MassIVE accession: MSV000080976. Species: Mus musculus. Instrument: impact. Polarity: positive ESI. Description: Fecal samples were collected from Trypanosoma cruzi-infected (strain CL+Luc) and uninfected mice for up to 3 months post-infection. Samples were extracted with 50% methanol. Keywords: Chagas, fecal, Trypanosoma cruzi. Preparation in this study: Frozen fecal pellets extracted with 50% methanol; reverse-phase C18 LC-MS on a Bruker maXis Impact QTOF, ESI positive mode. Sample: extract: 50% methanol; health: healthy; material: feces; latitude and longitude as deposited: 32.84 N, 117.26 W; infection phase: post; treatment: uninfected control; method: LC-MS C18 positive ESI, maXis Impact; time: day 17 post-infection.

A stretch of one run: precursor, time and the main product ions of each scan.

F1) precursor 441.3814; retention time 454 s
# peak_mz, Relative
163.1532, 100
95.0913, 81
161.1368, 78
203.1833, 77
135.1219, 77
175.1521, 77
149.1362, 74
147.1215, 71
133.1061, 65
423.3638, 60
215.1833, 60
201.1676, 60
107.0911, 59
109.1066, 58
177.1678, 57
121.1059, 56
189.1684, 56
229.1990, 54
119.0902, 45
123.1217, 38
217.1993, 37
159.1228, 34
111.0854, 32
221.1943, 30
187.1527, 30
247.2074, 29
191.1839, 29
173.1369, 26

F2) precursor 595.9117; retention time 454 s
# peak_mz, Relative
131.0748, 100
117.0970, 72
175.1362, 64
562.8771, 47
233.1796, 38
562.3742, 31
103.0436, 22
108.0923, 21
103.0806, 21
186.1292, 20
87.0488, 16
89.0661, 16
594.3561, 16
593.3410, 15
361.1833, 14
389.2501, 14
419.2316, 14

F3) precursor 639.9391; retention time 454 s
# peak_mz, Relative
117.0960, 100
175.1358, 89
636.4255, 56
131.0737, 45
103.0441, 43
233.1790, 42
115.0809, 41
165.0996, 30
565.3209, 28
391.1927, 27
133.0911, 23
623.3585, 23
277.2191, 22
87.0503, 20
507.2773, 20
635.9261, 19
207.1255, 19
275.1136, 19
157.1272, 17
469.3665, 17
613.4155, 17
234.1842, 16
637.4274, 16
636.9288, 15

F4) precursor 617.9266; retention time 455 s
# peak_mz, Relative
117.0962, 100
175.1365, 79
131.0742, 39
103.0450, 33
540.0112, 33
233.1784, 32
405.2085, 24
591.3970, 23
99.0850, 22
584.3831, 21
108.0926, 21
118.0990, 20
477.9902, 20
157.1027, 18
133.0925, 17
103.0811, 17
521.2960, 16
157.1280, 15
321.2439, 14
463.2512, 14
615.3771, 12
584.9058, 11
331.2119, 11
291.2144, 10
487.3217, 10

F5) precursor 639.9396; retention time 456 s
# peak_mz, Relative
117.0964, 100
636.4221, 91
175.1358, 51
233.1824, 34
623.3629, 34
165.0962, 28
131.0740, 27
636.9207, 25
391.2047, 24
449.2447, 22
565.3193, 17
613.8973, 17
99.0869, 17
157.1276, 16
109.1056, 16
333.1518, 16
103.0415, 16
277.2175, 15
153.0968, 15
87.0495, 15
186.1291, 15

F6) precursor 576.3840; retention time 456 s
# peak_mz, Relative
175.1374, 100
117.0962, 91
540.3584, 63
540.8702, 45
233.1785, 43
108.0902, 37
87.0495, 35
433.2487, 34
389.2569, 31
491.2910, 29
103.0434, 28
541.3520, 27
573.3730, 27
375.1992, 27
131.0768, 26
547.3659, 24
115.0797, 21
157.1279, 21
331.2106, 20
133.0880, 18
255.1516, 18
99.0866, 17
105.0725, 17
549.3157, 16
505.3393, 16

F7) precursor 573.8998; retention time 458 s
# peak_mz, Relative
175.1378, 100
117.0946, 84
103.0446, 72
108.0914, 57
491.2813, 50
157.1273, 44
87.0497, 44
131.0772, 42
375.2019, 37
313.2011, 36
549.3248, 36
433.2438, 35
233.1782, 35
99.0866, 34
115.0818, 33
317.1626, 29
547.8713, 27
389.2543, 26
547.3665, 26
161.0866, 24
540.3603, 21
255.1571, 18
291.2219, 17
492.2929, 17
572.3478, 17
276.0658, 16
151.1168, 16
540.8644, 16

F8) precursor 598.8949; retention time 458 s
# peak_mz, Relative
117.0956, 100
477.2720, 79
419.2255, 69
569.3813, 61
103.0446, 61
593.3490, 58
175.1372, 55
361.1837, 50
389.2573, 50
535.3093, 43
371.2433, 42
569.8902, 41
233.1789, 40
157.1282, 39
303.1442, 39
313.2018, 37
462.2674, 37
597.3942, 34
447.2898, 33
562.3643, 32
108.0909, 32
87.0497, 31
536.3149, 31
255.1635, 30
596.4506, 30
331.2137, 24
157.1108, 24
594.3615, 23

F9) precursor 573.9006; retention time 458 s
# peak_mz, Relative
117.0968, 100
103.0441, 53
175.1386, 47
375.1998, 46
433.2428, 40
115.0809, 38
491.2852, 34
549.3276, 31
547.3707, 25
87.0500, 25
157.1282, 24
547.8770, 22
233.1787, 21
389.2545, 19
313.2014, 17
371.2425, 16
255.1613, 15
99.0847, 14
131.0763, 14
219.1250, 12
317.1572, 12
214.0863, 11
59.0572, 11
101.0661, 11
108.0890, 11
157.1099, 10
429.2803, 9
276.0644, 9

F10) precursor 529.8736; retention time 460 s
# peak_mz, Relative
496.3343, 100
496.8332, 53
131.0757, 42
117.0965, 20
103.0821, 16
389.2498, 12
189.1159, 11
519.3082, 9
497.3286, 8
327.1805, 8
505.3374, 8
371.2498, 6
403.2309, 6

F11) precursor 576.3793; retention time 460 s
# peak_mz, Relative
375.2021, 100
491.2768, 96
175.1362, 93
117.0960, 89
549.3345, 82
433.2475, 66
103.0455, 61
108.0926, 57
87.0488, 56
233.1796, 49
131.0735, 39
547.3599, 37
573.3398, 34
547.8741, 32
121.1075, 31
157.1070, 31
109.1085, 31
157.1265, 31
550.3279, 30
434.2387, 30
103.0799, 27
235.2099, 27
313.2059, 26
137.1073, 26
165.0347, 25
229.1595, 24
331.2141, 24
389.2545, 24

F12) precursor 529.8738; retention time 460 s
# peak_mz, Relative
496.3280, 100
496.8330, 55
131.0742, 52
497.3288, 28
117.0970, 27
447.2907, 13
157.1263, 13
103.0804, 12
496.7908, 11

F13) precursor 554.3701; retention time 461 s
# peak_mz, Relative
117.0954, 100
175.1358, 99
525.3505, 73
525.8538, 66
447.2572, 48
505.2954, 47
157.1305, 44
87.0500, 40
313.2002, 38
117.0598, 34
133.0869, 30
157.1072, 30
518.3448, 29
389.2155, 28
331.2180, 25
273.1304, 24
59.0563, 23

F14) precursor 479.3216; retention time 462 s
# peak_mz, Relative
395.2580, 100
327.1954, 73
396.2582, 37
165.0973, 36
328.2001, 20
187.0382, 18

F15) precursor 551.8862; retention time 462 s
# peak_mz, Relative
175.1368, 100
389.2195, 66
525.3535, 61
447.2574, 57
117.0961, 56
117.0579, 55
389.2520, 47
525.8546, 47
371.2382, 42
448.2619, 37
175.1021, 35
550.3135, 34
331.2101, 32
313.2037, 31
331.1783, 30
147.1213, 30
157.1273, 30
487.3289, 30
273.1343, 28
505.3078, 28
157.1085, 27
115.0780, 26
233.1758, 26
87.0499, 25
429.2936, 24

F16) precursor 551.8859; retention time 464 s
# peak_mz, Relative
525.3526, 100
117.0595, 78
389.2212, 72
233.1812, 61
175.1367, 57
389.2506, 54
525.8538, 51
447.2702, 46
313.2025, 45
505.2978, 43
175.0999, 33
157.1285, 33
448.2570, 32
157.1082, 31
487.3284, 31
371.2258, 30
117.0944, 26
331.1692, 25
99.0845, 24
549.3558, 23
291.1814, 23
503.2887, 23
131.0899, 22
184.0789, 22

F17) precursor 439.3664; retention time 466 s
# peak_mz, Relative
165.0968, 100
135.1201, 73
161.1367, 55
147.1210, 50
95.0902, 47
159.1208, 41
89.0649, 40
107.0900, 40
149.1367, 37
239.1514, 35
109.1087, 33
119.0896, 33
219.1787, 31
177.0962, 29
93.0746, 26
121.1038, 26
175.1530, 26
189.1664, 25
245.1924, 25
203.1840, 23
227.1843, 23
145.1051, 22
139.1163, 21
205.1266, 21
246.1947, 21
133.1027, 21
215.1811, 21
285.2243, 20

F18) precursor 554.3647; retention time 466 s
# peak_mz, Relative
525.3516, 100
447.2646, 81
313.2039, 60
389.2179, 55
505.3056, 48
117.0946, 42

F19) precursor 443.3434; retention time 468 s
# peak_mz, Relative
165.0973, 100
191.1089, 69
107.0923, 48
205.1277, 46
151.0818, 41
109.1091, 40
145.1060, 40
149.1362, 39
166.0981, 37
147.1205, 36
95.0914, 36
175.1476, 35
149.1011, 34
135.1207, 32
97.0704, 32

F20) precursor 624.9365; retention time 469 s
# peak_mz, Relative
622.0310, 100
117.0963, 37
175.1367, 30
233.1802, 19
623.0314, 19
103.0451, 14
419.2232, 13
361.1866, 13
593.3489, 11
477.2672, 11
540.0047, 11
535.3091, 10
99.0867, 9
157.1075, 9
205.1111, 7
477.9906, 7
147.0715, 6
115.0804, 6
87.0508, 6
598.3995, 6
176.1400, 5
131.0751, 5
157.1284, 5
313.2053, 5
186.1309, 5
475.9926, 5
255.1589, 5
108.0907, 5

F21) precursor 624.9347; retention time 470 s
# peak_mz, Relative
622.0296, 100
117.0961, 33
175.1369, 21
623.0330, 16
103.0444, 13
477.2672, 12
419.2287, 12
233.1789, 12
540.0092, 9
593.3510, 9
535.3078, 9
99.0848, 8
313.2024, 8
598.4031, 7
331.2116, 7
157.1250, 7
87.0496, 7
447.2902, 7
361.1843, 6
621.4145, 6
176.1409, 5
186.1301, 5
205.1129, 5
477.9937, 5
108.0912, 5
478.2750, 5
115.0816, 5
389.2532, 5

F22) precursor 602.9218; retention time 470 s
# peak_mz, Relative
117.0965, 100
175.1369, 78
375.2031, 49
108.0911, 35
103.0447, 34
576.8885, 33
99.0863, 32
491.2863, 29
233.1777, 28
576.3867, 27
157.1268, 26
389.2542, 26
331.2092, 25
165.0971, 24
87.0494, 23
115.0793, 23
371.2447, 23
433.2423, 23
313.2015, 21
81.0377, 18
549.3292, 18
186.1305, 16
161.0885, 15
131.0738, 15
550.3292, 14
505.3297, 11
255.1612, 11
107.0903, 11

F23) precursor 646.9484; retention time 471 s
# peak_mz, Relative
117.0958, 100
175.1372, 70
643.4359, 60
103.0434, 54
389.2490, 38
637.3768, 38
643.9280, 35
233.1799, 34
157.1233, 34
99.0854, 26
463.2597, 26
255.1603, 25
347.1730, 24
131.0766, 21
471.3800, 21
645.4077, 19
405.2080, 18
521.2912, 17
165.0904, 17
313.1960, 17
579.3351, 17
115.0833, 16
163.0997, 15
445.2832, 15
291.2191, 15
620.4154, 15
621.4103, 15
580.3391, 15

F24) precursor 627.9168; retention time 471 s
# peak_mz, Relative
117.0956, 100
175.1372, 79
535.3156, 47
477.2716, 45
419.2273, 45
103.0442, 40
593.3508, 39
598.4018, 32
99.0858, 32
186.1276, 30
313.1995, 29
361.1861, 29
331.2127, 28
389.2548, 27
447.2944, 26
233.1780, 24
157.1082, 24
255.1606, 23
157.1275, 19
371.2451, 18
598.9042, 18
594.3520, 18
87.0521, 17
303.1421, 16
108.0933, 15
147.0722, 15
420.2345, 15
79.0694, 13

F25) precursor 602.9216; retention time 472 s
# peak_mz, Relative
117.0958, 100
175.1364, 56
103.0439, 55
389.2529, 38
157.1250, 38
491.2823, 37
375.2014, 37
549.3272, 36
87.0501, 34
161.0863, 34
115.0798, 32
433.2475, 31
233.1790, 28
165.0948, 27
576.3829, 27
157.1095, 25
313.2023, 25
331.2136, 24
99.0863, 23
186.1290, 22
599.3978, 19
317.1606, 18
371.2402, 17
492.2852, 14
137.1119, 14
601.4016, 14
434.2462, 14
376.2105, 14

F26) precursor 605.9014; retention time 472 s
# peak_mz, Relative
605.8927, 100
165.0950, 8
117.0961, 8
433.2448, 8
175.1369, 7
375.2001, 7
549.3250, 5
103.0444, 5
491.2824, 5
576.3898, 4
157.1057, 4
87.0497, 3
313.2033, 3
233.1783, 3
157.1269, 3
603.4185, 3
550.3277, 2
115.0803, 2
255.1649, 2
131.0754, 2
389.2480, 2
161.0886, 2
576.8900, 2
317.1624, 2
291.2222, 2
371.2429, 2
186.1300, 2
108.0921, 1

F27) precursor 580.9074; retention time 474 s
# peak_mz, Relative
117.0956, 100
175.1366, 97
554.3784, 71
389.2093, 52
108.0912, 51
157.1266, 45
255.1616, 44
87.0483, 39
554.8713, 36
579.3480, 33
563.3401, 31
117.0620, 31
99.0831, 30
389.2557, 27
505.3116, 25
131.0728, 24
577.8920, 24
331.2104, 21
447.2441, 21
233.1818, 20

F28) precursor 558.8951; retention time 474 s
# peak_mz, Relative
525.3487, 100
117.0958, 78
525.8541, 73
131.0740, 68
99.0850, 40
496.3546, 31
175.1376, 26
103.0815, 25
108.0908, 25
115.0803, 25
157.1281, 21
447.3038, 20
233.1776, 19
403.2322, 18

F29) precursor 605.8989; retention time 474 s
# peak_mz, Relative
605.8907, 100
433.2390, 10
175.1353, 9
117.0947, 8
103.0433, 7
157.1256, 7
576.3803, 5
603.4148, 5
491.2788, 4
505.3347, 4
576.8891, 4
131.0773, 4
375.2039, 4
186.1241, 3
135.1246, 3
118.0988, 3
99.0872, 3
549.3296, 3

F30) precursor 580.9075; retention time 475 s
# peak_mz, Relative
117.0955, 100
175.1370, 68
554.3718, 56
389.2149, 44
447.2572, 34
233.1794, 33
563.3350, 28
99.0855, 26
117.0608, 25
389.2505, 23
505.2974, 22
157.1253, 21
505.3391, 20
331.1707, 18
87.0491, 18
554.8736, 18
563.3885, 16
131.0745, 16
291.1869, 16
157.1059, 16
115.0798, 15
448.2617, 14
81.0371, 14
331.2107, 13
108.0908, 13
579.3850, 13
429.2554, 12
175.0970, 12

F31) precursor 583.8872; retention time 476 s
# peak_mz, Relative
117.0952, 100
554.3708, 92
554.8782, 84
117.0592, 80
447.2625, 78
331.1736, 77
175.1382, 72
505.2967, 69
389.2501, 55
563.3421, 54
389.2153, 48
233.1796, 40
175.0982, 34
157.1264, 31
157.1104, 30
313.1877, 30
81.0341, 24
487.3261, 24
131.0757, 23
564.3379, 20

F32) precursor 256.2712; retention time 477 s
# peak_mz, Relative
256.2676, 100
88.0809, 11
102.0969, 7
116.1113, 3

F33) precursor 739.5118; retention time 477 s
# peak_mz, Relative
737.4855, 100
737.9860, 68
263.1424, 57
459.3597, 54
86.1020, 36
120.0851, 30
116.0757, 28
460.3642, 19
233.1709, 19
175.1360, 19
117.0962, 12
346.2770, 11
261.1612, 9
477.3693, 8
364.2883, 8
264.1451, 7
186.1288, 7
624.4361, 5
117.0777, 5
157.1257, 5
87.1070, 4
121.0898, 4
108.0919, 4
115.0802, 4
313.2053, 4
389.2512, 4
262.1645, 4
736.4823, 4

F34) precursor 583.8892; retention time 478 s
# peak_mz, Relative
117.0957, 100
554.3752, 80
505.3078, 73
554.8774, 71
563.3463, 67
175.1366, 58
447.2586, 53
389.2173, 50
99.0861, 49
117.0597, 44
313.2018, 40
255.1627, 39
233.1791, 39
331.1737, 37
389.2531, 37
131.0737, 34
81.0370, 32
487.3220, 32
564.3411, 30
313.1635, 28
59.0546, 22
371.2424, 22
301.1566, 22

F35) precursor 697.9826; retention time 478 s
# peak_mz, Relative
117.0962, 100
175.1382, 64
103.0443, 24
233.1776, 23
694.4657, 21
108.0893, 20
157.1101, 19
681.4117, 18
333.1568, 17
389.2532, 17
291.2224, 16
623.3622, 16
313.2017, 15
449.2424, 15
186.1288, 13
87.0488, 13
694.9642, 13
331.2132, 13
565.3184, 12
115.0795, 12
131.0782, 12
563.3868, 11
235.1210, 10
176.1434, 10
191.0972, 10
99.0873, 9
371.2469, 9
695.4621, 9

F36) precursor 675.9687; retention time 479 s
# peak_mz, Relative
117.0948, 100
175.1368, 74
108.0915, 40
233.1806, 37
157.1275, 29
99.0855, 27
115.0808, 20
131.0752, 19
103.0439, 15
147.0665, 15
637.3810, 15
347.1742, 14
463.2553, 14
405.2086, 14
313.2019, 14
672.4461, 13
215.1470, 12
521.2925, 12
163.0997, 12
447.2924, 12
313.1614, 10
642.4371, 9
649.4282, 9
215.1742, 9
429.2937, 9

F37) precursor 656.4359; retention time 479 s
# peak_mz, Relative
117.0962, 100
175.1376, 90
157.1251, 55
131.0757, 48
233.1795, 48
87.0496, 35
419.2367, 33
429.2843, 33
103.0437, 31
115.0808, 30
99.0849, 25
651.3934, 25
331.2128, 25
593.3516, 25
186.1289, 23
535.3073, 23
103.0811, 21
176.1407, 20
313.1995, 19
372.2426, 19
477.2659, 19
389.2538, 18
137.1106, 17
133.0917, 16
205.1136, 16
362.1892, 15
620.4126, 15

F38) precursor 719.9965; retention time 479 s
# peak_mz, Relative
716.4757, 100
117.0962, 81
175.1378, 49
716.9780, 48
233.1785, 30
717.4959, 25
157.1288, 24
131.0745, 22
186.1241, 22
313.2050, 21
99.0860, 20
551.3014, 20
667.3918, 18
291.2200, 17
389.2472, 17
115.0791, 16
493.2612, 15
177.1194, 15
103.0451, 14
133.0911, 13
89.0654, 13
447.2970, 13
715.9689, 13
157.1060, 12
176.1394, 12
319.1419, 12
306.2842, 12
609.3403, 12

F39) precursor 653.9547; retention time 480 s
# peak_mz, Relative
117.0962, 100
175.1375, 51
233.1796, 34
593.3531, 31
87.0492, 27
103.0451, 25
99.0850, 22
419.2258, 20
205.1103, 19
477.2694, 19
157.1257, 18
115.0796, 17
651.3959, 16
108.0900, 16
389.2515, 15
627.4262, 14
157.1077, 13
313.1965, 13
176.1420, 13
535.3074, 12
137.1110, 12
390.2572, 12
131.0737, 11
650.4123, 10
215.1502, 10
361.1869, 10
331.2113, 10
59.0570, 9

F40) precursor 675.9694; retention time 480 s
# peak_mz, Relative
117.0956, 100
175.1375, 61
233.1769, 29
133.0902, 19
579.3307, 18
313.2035, 18
108.0900, 17
389.2521, 16
637.3829, 15
463.2466, 14
87.0502, 13
103.0436, 13
157.1243, 13
521.2986, 13
347.1712, 12
115.0810, 12
405.2178, 12
157.1103, 11
638.3771, 11
291.2175, 10
672.4506, 10
447.2943, 10
215.1517, 10
99.0860, 10
131.0746, 9
191.0955, 9
649.4339, 9
255.1631, 9

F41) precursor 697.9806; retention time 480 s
# peak_mz, Relative
117.0956, 100
694.4661, 52
175.1371, 48
233.1765, 32
694.9633, 31
186.1270, 31
313.2004, 31
565.3183, 26
103.0438, 25
681.3990, 23
695.4666, 21
157.1064, 20
449.2390, 20
507.2836, 20
693.9634, 19
447.2996, 18
391.1931, 18
99.0856, 18
235.1219, 17
108.0898, 16
158.0805, 16
389.2542, 16
623.3648, 16
157.1297, 15
176.1402, 14
121.0923, 13
671.4470, 13
89.0653, 13

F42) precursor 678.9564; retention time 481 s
# peak_mz, Relative
175.1363, 100
117.0968, 79
463.2534, 63
347.1675, 55
637.3794, 53
233.1773, 46
103.0443, 45
405.2130, 43
157.1086, 39
389.2560, 34
99.0858, 34
579.3319, 34
108.0910, 33
313.2016, 29
649.4379, 28
521.2912, 26
522.2960, 24
115.0805, 24
186.1264, 23
331.2152, 22
163.0990, 22
649.9262, 21
638.3836, 20
505.3369, 20
215.1513, 18
87.0506, 18
255.1608, 18
329.1649, 18

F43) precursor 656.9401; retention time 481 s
# peak_mz, Relative
117.0957, 100
175.1373, 62
651.3961, 48
233.1784, 47
535.3078, 45
593.3524, 44
477.2689, 36
103.0441, 36
157.1273, 35
419.2245, 33
108.0922, 32
157.1075, 31
313.2022, 28
99.0859, 25
186.1289, 25
115.0808, 21
627.4178, 21
389.2543, 21
87.0508, 20
371.2455, 20
505.3342, 19
652.3912, 18
594.3613, 18
331.2130, 18
361.1884, 17
536.3148, 16
205.1118, 16
79.0713, 14

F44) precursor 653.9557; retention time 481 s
# peak_mz, Relative
175.1359, 100
117.0957, 100
103.0446, 58
233.1772, 48
651.3919, 45
157.1250, 37
419.2227, 34
115.0801, 32
205.1115, 32
157.1095, 32
108.0910, 29
389.2549, 29
255.1592, 29
361.1862, 28
535.3123, 28
186.1262, 27
87.0499, 26
477.2695, 26
99.0853, 26
593.3480, 24
447.2961, 23
650.4354, 21
147.0695, 19
627.4158, 17
627.9141, 17
313.2018, 16
118.0978, 15
652.3879, 13

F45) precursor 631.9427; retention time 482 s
# peak_mz, Relative
117.0956, 100
175.1369, 98
233.1776, 37
108.0908, 35
87.0499, 32
491.2840, 27
99.0857, 26
161.0854, 24
375.1987, 24
115.0783, 23
133.0904, 22
103.0446, 21
433.2414, 19
317.1554, 19
549.3406, 18
81.0385, 17
157.1255, 17
607.3687, 15
605.4114, 14
118.0986, 14
157.1091, 14
131.0766, 13
598.3988, 13
331.2069, 13
605.9235, 13
389.2585, 12
186.1296, 12
447.2973, 11

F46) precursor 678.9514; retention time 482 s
# peak_mz, Relative
117.0954, 100
175.1370, 52
313.2003, 32
463.2515, 31
157.1072, 30
637.3837, 28
389.2520, 27
103.0434, 25
521.2954, 23
347.1721, 21
131.0759, 20
99.0849, 20
579.3322, 19
677.4263, 17
233.1772, 17
405.2170, 15
87.0500, 14
115.0788, 14
289.1321, 14
447.3000, 13
163.0996, 11
448.2966, 11
371.2408, 10
177.1170, 10
406.2174, 9
505.3465, 9
133.0867, 9
186.1272, 9

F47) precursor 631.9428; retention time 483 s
# peak_mz, Relative
117.0958, 100
175.1371, 77
103.0441, 42
233.1783, 35
375.2014, 34
157.1267, 33
491.2832, 31
433.2426, 30
607.3652, 28
108.0904, 26
87.0504, 24
549.3231, 19
99.0864, 19
605.4079, 19
389.2534, 19
255.1569, 17
161.0848, 16
447.2941, 16
331.2122, 15
505.3334, 14
313.2000, 13
186.1269, 12
115.0798, 12
81.0373, 12
317.1609, 11
81.0731, 11
550.3331, 11
608.3716, 10

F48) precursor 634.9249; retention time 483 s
# peak_mz, Relative
117.0959, 100
175.1361, 83
389.2542, 52
186.1276, 50
605.4136, 49
607.3685, 46
233.1781, 44
491.2820, 42
99.0857, 41
375.2024, 41
549.3259, 40
157.1072, 37
87.0483, 37
103.0444, 36
433.2406, 35
161.0842, 33
331.2141, 31
157.1267, 30
317.1628, 29
447.2914, 28
108.0888, 21
606.4120, 20
415.2389, 19
429.2932, 17
255.1629, 17
79.0703, 16
313.2007, 15
115.0820, 15

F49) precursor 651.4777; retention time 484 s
# peak_mz, Relative
649.4334, 100
649.9339, 49
175.1384, 44
117.0962, 33
103.0434, 21
157.1264, 19
389.2511, 15
419.2334, 15
649.3796, 13
535.3073, 13
233.1796, 12
115.0801, 11
108.0907, 11
593.3456, 11
477.2679, 10
361.1855, 10
99.0853, 10
648.4307, 9
447.2985, 8
205.1126, 8
186.1294, 8
313.2037, 7
594.3530, 7
147.0719, 7
536.3086, 6
101.1029, 6
429.2790, 5
563.3788, 5

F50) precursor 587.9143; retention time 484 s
# peak_mz, Relative
554.3716, 100
554.8723, 70
131.0757, 60
133.0913, 39
175.1355, 29
117.0964, 22
89.0647, 18
447.2985, 17
87.0495, 15
255.1607, 12
403.2419, 10
371.2390, 10
233.1804, 10
555.3824, 10
108.0894, 10
118.0975, 10
389.2519, 9
586.3649, 9
555.8733, 9
132.0796, 9
134.0981, 9
157.1111, 8
585.3611, 8
313.2088, 8

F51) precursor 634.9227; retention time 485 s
# peak_mz, Relative
634.9132, 100
175.1364, 7
117.0950, 7
491.2828, 5
103.0448, 5
607.3687, 4
433.2433, 4
233.1762, 4
389.2504, 4
375.2003, 4
549.3310, 3
605.4102, 3
157.1098, 3
108.0912, 3
317.1597, 3
331.2154, 3
87.0476, 2
99.0847, 2
447.2959, 2
291.2199, 2
605.8959, 2
632.4171, 2
179.0998, 2
608.3734, 1
631.4052, 1
186.1297, 1
314.2051, 1
631.4467, 1
